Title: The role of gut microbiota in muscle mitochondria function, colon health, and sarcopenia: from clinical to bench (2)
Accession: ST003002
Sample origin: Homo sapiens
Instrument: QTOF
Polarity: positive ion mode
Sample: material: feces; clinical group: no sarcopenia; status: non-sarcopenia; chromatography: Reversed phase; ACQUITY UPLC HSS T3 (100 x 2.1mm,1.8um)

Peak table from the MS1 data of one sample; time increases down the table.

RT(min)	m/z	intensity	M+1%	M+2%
1.31	228.134	8.1e2	-	-
1.31	373.171	7.5e2	-	-
1.31	125.096	5.6e2	-	-
1.31	197.081	4.6e2	-	-
1.31	179.070	3.7e2	-	-
1.31	194.081	3.6e2	-	-
1.31	151.075	3.5e2	-	-
1.32	282.153	7.2e2	-	-
1.32	156.113	6.7e2	-	-
1.32	237.078	5.8e2	-	-
1.32	288.153	4.7e2	-	-
1.32	242.152	3.8e2	-	-
1.32	236.092	3.7e2	-	-
1.32	94.041	3.4e2	-	-
1.32	257.149	3.3e2	-	-
1.32	159.970	2.9e2	-	-
1.33	85.065	6.8e2	-	-
1.33	107.049	4.9e2	-	-
1.33	303.083	4.7e2	-	-
1.33	109.065	4.4e2	-	-
1.34	284.149	8.8e2	-	-
1.34	273.145	2.9e2	-	-
1.34	114.091	4.5e2	-	-
1.35	352.138	6.0e2	-	-
1.35	237.086	5.5e2	-	-
1.35	115.087	5.3e2	-	-
1.35	69.070	5.1e2	-	-
1.35	271.082	3.5e2	-	-
1.35	258.065	3.1e2	-	-
1.36	230.103	9.2e2	-	-
1.36	252.084	6.8e2	-	-
1.36	124.076	6.7e2	-	-
1.36	322.131	5.5e2	-	-
1.36	284.123	5.0e2	-	-
1.36	313.088	4.6e2	-	-
1.36	210.134	4.1e2	-	-
1.36	146.060	3.3e2	-	-
1.36	389.103	3.1e2	-	-
1.36	100.943	3.1e2	-	-
1.37	212.100	1.0e3	-	-
1.37	150.091	4.0e2	-	-
1.37	61.011	3.1e2	-	-
1.37	83.050	2.7e2	-	-
1.38	227.150	9.6e2	-	-
1.38	209.079	4.7e2	-	-
1.38	112.076	4.6e2	-	-
1.38	292.149	3.1e2	-	-
1.38	189.992	3.0e2	-	-
1.39	111.044	9.0e2	-	-
1.39	168.077	3.8e2	-	-
1.39	229.118	1.1e3	-	-
1.39	151.062	9.6e2	-	-
1.39	86.061	8.5e2	-	-
1.39	475.140	3.8e2	-	-
1.39	294.216	2.9e2	-	-
1.40	187.155	8.7e2	-	-
1.40	255.108	7.5e2	-	-
1.40	267.097	3.6e2	-	-
1.41	210.076	6.4e2	-	-
1.41	130.097	3.3e2	-	-
1.42	217.154	1.0e3	-	-
1.43	222.112	9.1e2	-	-
1.43	330.164	6.6e2	-	-
1.44	236.127	6.3e2	-	-
1.44	171.981	3.2e2	-	-
1.44	238.116	2.3e2	-	-
1.44	69.515	3.3e2	-	-
1.46	186.149	8.0e2	-	-
1.47	366.200	5.3e2	-	-
1.48	94.041	4.5e2	-	-
1.48	174.148	4.1e2	-	-
1.48	132.958	3.1e2	-	-
1.48	339.182	3.1e2	-	-
1.48	141.005	2.9e2	-	-
1.48	200.022	2.6e2	-	-
1.49	105.044	1.0e3	-	-
1.49	182.128	5.0e2	-	-
1.49	271.085	4.0e2	-	-
1.49	127.956	3.2e2	-	-
1.49	78.023	3.4e2	-	-
1.51	126.022	5.2e2	-	-
1.51	137.070	4.2e2	-	-
1.51	416.226	3.8e2	-	-
1.52	85.065	8.7e2	-	-
1.52	303.084	3.6e2	-	-
1.52	224.127	2.9e2	-	-
1.53	159.993	3.8e2	-	-
1.53	126.999	3.0e2	-	-
1.54	53.019	6.5e2	-	-
1.54	282.154	6.1e2	-	-
1.54	91.015	4.2e2	-	-
1.54	246.995	4.1e2	-	-
1.54	199.143	3.2e2	-	-
1.54	271.081	4.1e2	-	-
1.55	204.101	6.7e2	-	-
1.55	205.969	5.5e2	-	-
1.55	265.127	4.2e2	-	-
1.55	221.128	4.1e2	-	-
1.55	140.950	3.2e2	-	-
1.56	125.026	5.7e2	-	-
1.57	69.995	6.2e2	-	-
1.58	99.980	8.3e2	-	-
1.58	253.128	6.2e2	-	-
1.58	61.527	3.8e2	-	-
1.59	245.161	7.4e2	-	-
1.59	139.075	4.3e2	-	-
1.59	194.117	3.1e2	-	-
1.59	294.217	7.2e2	-	-
1.59	186.058	7.1e2	-	-
1.59	234.112	4.9e2	-	-
1.59	184.060	4.6e2	-	-
1.60	128.951	3.8e2	-	-
1.60	246.078	3.7e2	-	-
1.60	192.066	3.2e2	-	-
1.60	133.927	2.6e2	-	-
1.61	174.964	7.9e2	-	-
1.61	167.070	7.4e2	-	-
1.61	177.948	4.7e2	-	-
1.61	163.087	4.1e2	-	-
1.61	347.133	3.4e2	-	-
1.61	69.516	3.3e2	-	-
1.61	142.954	3.1e2	-	-
1.61	255.171	3.1e2	-	-
1.61	70.943	2.7e2	-	-
1.62	187.064	1.1e3	-	-
1.62	113.964	6.8e2	-	-
1.62	143.019	5.7e2	-	-
1.62	238.113	5.0e2	-	-
1.62	132.958	4.8e2	-	-
1.62	136.923	4.4e2	-	-
1.62	223.108	3.9e2	-	-
1.62	87.925	2.8e2	-	-
1.63	150.091	5.0e2	-	-
1.63	294.133	5.0e2	-	-
1.63	274.139	3.5e2	-	-
1.63	115.953	3.3e2	-	-
1.63	170.081	3.3e2	-	-
1.63	212.091	3.0e2	-	-
1.63	370.149	9.2e2	-	-
1.63	289.939	3.8e2	-	-
1.64	102.969	7.4e2	-	-
1.64	200.139	6.6e2	-	-
1.64	306.119	3.2e2	-	-
1.65	142.976	9.9e2	-	-
1.65	211.095	7.7e2	-	-
1.65	131.930	7.6e2	-	-
1.65	246.144	4.8e2	-	-
1.66	145.007	6.6e2	-	-
1.66	171.966	6.2e2	-	-
1.66	158.937	4.8e2	-	-
1.66	272.937	3.8e2	-	-
1.66	153.091	3.5e2	-	-
1.66	200.092	3.4e2	-	-
1.67	199.108	6.1e2	-	-
1.67	213.073	3.4e2	-	-
1.67	107.086	3.1e2	-	-
1.67	212.094	2.9e2	-	-
1.68	70.958	9.6e2	-	-
1.68	331.949	4.3e2	-	-
1.68	255.144	9.7e2	-	-
1.68	112.953	6.0e2	-	-
1.68	71.953	5.1e2	-	-
1.68	318.166	3.1e2	-	-
1.69	150.055	9.5e2	-	-
1.69	70.981	9.4e2	-	-
1.69	119.036	4.6e2	-	-
1.69	197.091	4.5e2	-	-
1.69	254.102	4.0e2	-	-
1.69	78.023	3.9e2	-	-
1.69	190.988	3.7e2	-	-
1.69	378.170	3.6e2	-	-
1.69	200.023	3.4e2	-	-
1.69	330.161	3.0e2	-	-
1.70	137.061	5.5e2	-	-
1.70	240.131	4.3e2	-	-
1.70	104.993	3.3e2	-	-
1.70	232.097	3.1e2	-	-
1.70	118.086	2.8e2	-	-
1.71	152.986	7.5e2	-	-
1.71	95.049	5.3e2	-	-
1.71	189.124	4.7e2	-	-
1.71	290.123	3.2e2	-	-
1.72	230.114	5.6e2	-	-
1.72	255.170	4.8e2	-	-
1.72	253.105	4.1e2	-	-
1.72	341.170	3.4e2	-	-
1.72	151.075	2.9e2	-	-
1.72	105.069	2.7e2	-	-
1.72	288.167	2.4e2	-	-
1.73	219.134	8.1e2	-	-
1.73	245.982	6.7e2	-	-
1.73	473.108	9.7e2	-	-
1.73	189.992	3.5e2	-	-
1.73	209.080	3.4e2	-	-
1.74	227.102	8.8e2	-	-
1.74	255.086	8.3e2	-	-
1.74	275.080	7.9e2	-	-
1.74	98.962	6.4e2	-	-
1.74	201.061	6.0e2	-	-
1.74	318.112	5.6e2	-	-
